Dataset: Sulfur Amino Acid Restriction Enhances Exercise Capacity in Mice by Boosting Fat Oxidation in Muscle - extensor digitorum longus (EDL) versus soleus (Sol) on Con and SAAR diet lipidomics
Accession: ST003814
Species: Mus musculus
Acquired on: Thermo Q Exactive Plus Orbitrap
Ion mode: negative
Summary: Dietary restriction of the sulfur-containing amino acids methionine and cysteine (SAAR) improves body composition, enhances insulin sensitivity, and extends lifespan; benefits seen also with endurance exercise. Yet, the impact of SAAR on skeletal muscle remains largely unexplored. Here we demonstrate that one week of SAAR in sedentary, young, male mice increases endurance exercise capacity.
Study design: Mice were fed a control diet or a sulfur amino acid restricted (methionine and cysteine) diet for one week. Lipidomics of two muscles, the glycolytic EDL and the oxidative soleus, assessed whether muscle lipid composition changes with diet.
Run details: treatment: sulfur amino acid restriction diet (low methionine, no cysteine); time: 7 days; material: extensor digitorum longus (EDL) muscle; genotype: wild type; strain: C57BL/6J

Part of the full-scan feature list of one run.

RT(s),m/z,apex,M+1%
515,960.546,9.1e5,55
515,395.244,5.5e5,25
515,353.189,3.4e5,25
515,669.401,2.7e5,52
515,493.390,2.6e5,-
515,472.328,1.5e5,-
515,289.181,1.4e5,-
517,341.270,5.8e5,21
517,355.322,5.6e5,26
517,445.309,1.7e5,-
517,303.233,1.6e5,-
517,606.378,1.2e5,-
518,707.394,2.9e5,38
520,205.160,6.5e5,16
520,333.244,5.2e5,21
520,734.413,2.1e5,51
520,276.161,1.4e5,-
521,497.385,8.9e5,33
521,365.233,6.5e5,22
521,671.417,5.0e5,48
521,858.478,2.9e5,-
521,950.488,2.6e5,-
521,551.432,1.5e5,-
521,295.189,1.1e5,-
522,353.174,4.9e5,20
522,355.228,4.3e5,25
522,333.220,2.6e5,-
522,944.551,2.2e5,52
522,435.311,1.9e5,-
522,934.492,1.7e5,56
522,473.341,1.6e5,-
524,380.223,6.8e5,31
524,585.218,2.9e5,33
524,530.370,1.9e5,-
524,283.171,1.2e5,-
525,467.374,9.7e5,33
525,247.170,3.3e5,-
525,301.217,3.2e5,26
525,200.174,2.4e5,-
525,281.174,2.2e5,-
525,413.210,2.1e5,-
527,423.348,4.6e5,28
527,401.231,2.3e5,-
527,301.181,2.2e5,-
527,253.135,2.2e5,-
527,231.175,1.8e5,-
527,900.487,1.4e5,55
527,570.402,1.2e5,-
528,386.091,9.9e5,19
528,237.186,4.4e5,22
528,567.427,2.4e5,47
528,936.546,2.0e5,53
528,225.222,1.7e5,-
528,951.492,1.2e5,-
529,462.299,8.7e5,35
529,803.460,1.3e5,62
529,369.338,1.2e5,-
531,439.379,7.2e5,35
531,371.223,1.5e5,-
532,540.242,9.3e5,35
532,436.283,4.5e5,-
532,918.498,3.4e5,56
532,567.262,3.3e5,38
532,349.242,2.9e5,-
532,502.375,1.3e5,-
534,347.154,3.9e5,-
534,388.155,2.8e5,-
534,581.443,1.8e5,-
534,312.255,1.3e5,-
534,356.289,1.1e5,-
535,327.291,3.2e5,23
535,902.503,2.0e5,-
535,881.560,1.4e5,-
535,369.244,1.1e5,-
536,558.334,6.7e5,37
536,746.384,3.0e5,32
536,652.384,2.3e5,31
536,585.351,2.1e5,42
536,820.608,1.4e5,66
536,640.337,1.4e5,-
536,287.202,1.2e5,-
538,581.929,1.9e5,-
539,748.392,6.4e5,47
539,289.218,5.1e5,21
539,241.160,4.4e5,21
539,397.332,4.2e5,22
539,481.390,2.7e5,35
541,721.373,8.3e5,46
541,671.417,6.8e5,42
541,564.332,3.9e5,33
541,295.170,3.0e5,-
541,485.312,2.5e5,-
541,707.395,2.4e5,41
541,842.483,2.3e5,-
541,438.367,2.0e5,-
541,343.285,1.9e5,-
541,596.357,1.8e5,-
541,734.412,1.7e5,-
541,777.445,1.2e5,-
542,239.202,1.0e6,17
542,343.228,4.3e5,22
542,449.327,1.9e5,-
542,884.493,1.7e5,-
542,595.458,1.5e5,-
543,351.291,8.3e5,24
543,321.207,4.7e5,22
543,449.364,3.2e5,35
543,880.556,2.5e5,-
545,327.254,7.3e5,22
545,437.364,5.6e5,-
545,692.415,1.6e5,-
545,839.436,1.3e5,-
545,866.451,1.3e5,-
546,583.458,2.0e5,-
546,562.313,2.0e5,-
548,455.375,3.3e5,29
548,608.394,2.6e5,42
548,425.218,1.8e5,-
548,785.449,1.5e5,64
548,624.389,1.4e5,-
548,755.438,1.3e5,-
549,225.186,6.2e5,-
550,383.353,5.7e5,25
550,341.270,5.2e5,26
550,469.390,4.4e5,36
550,495.406,3.7e5,31
550,525.416,2.5e5,-
550,326.270,2.5e5,-
550,249.186,1.8e5,-
550,845.469,1.2e5,67
552,453.395,3.2e5,34
552,291.161,1.8e5,-
552,344.260,1.3e5,-
552,407.353,1.1e5,-
553,379.322,9.2e5,29
553,413.291,2.8e5,26
553,483.406,2.6e5,34
553,463.379,1.7e5,-
555,461.291,8.3e5,-
555,379.189,6.8e5,24
555,413.210,5.4e5,30
555,606.342,1.3e5,-
555,437.247,1.2e5,-
556,309.186,7.0e5,21
556,437.291,4.7e5,33
556,358.296,3.3e5,21
556,437.269,2.0e5,-
556,755.652,1.4e5,54
556,399.348,1.3e5,-
556,608.358,1.2e5,-
558,731.608,2.6e5,46
558,758.627,2.2e5,-
558,910.545,1.6e5,59
559,417.314,5.3e5,-
559,463.341,2.5e5,37
559,461.312,2.1e5,-
559,337.286,1.8e5,-
559,219.175,1.8e5,-
559,419.312,1.6e5,-
560,669.400,1.8e5,-
562,775.621,8.7e5,47
562,253.217,7.4e5,18
562,335.259,2.1e5,-
562,367.297,1.4e5,-
562,353.189,1.3e5,-
562,988.576,1.3e5,-
562,351.231,1.2e5,-
562,630.378,1.2e5,-
562,906.569,1.2e5,-
563,395.244,8.7e5,31
563,596.394,3.0e5,-
563,670.407,2.9e5,-
563,393.337,2.8e5,22
563,807.451,2.7e5,-
563,384.112,1.9e5,-
563,619.378,1.6e5,-
563,467.410,1.3e5,-
563,418.317,1.3e5,-
563,235.170,1.3e5,-
563,746.606,1.2e5,-
563,449.189,1.1e5,-
565,220.147,8.6e5,14
565,273.186,6.0e5,30
565,449.254,5.2e5,-
565,313.274,3.9e5,-
565,433.330,3.7e5,-
565,253.160,2.6e5,-
565,597.397,2.2e5,-
565,703.528,2.0e5,-
565,347.259,1.9e5,-
565,433.317,1.6e5,-
565,239.144,1.6e5,-
565,579.463,1.4e5,-
565,251.144,1.4e5,-
565,405.226,1.3e5,-
565,357.265,1.2e5,-
565,598.483,1.2e5,-
566,367.189,1.2e6,20
566,737.404,1.1e6,44
566,237.165,9.8e5,18
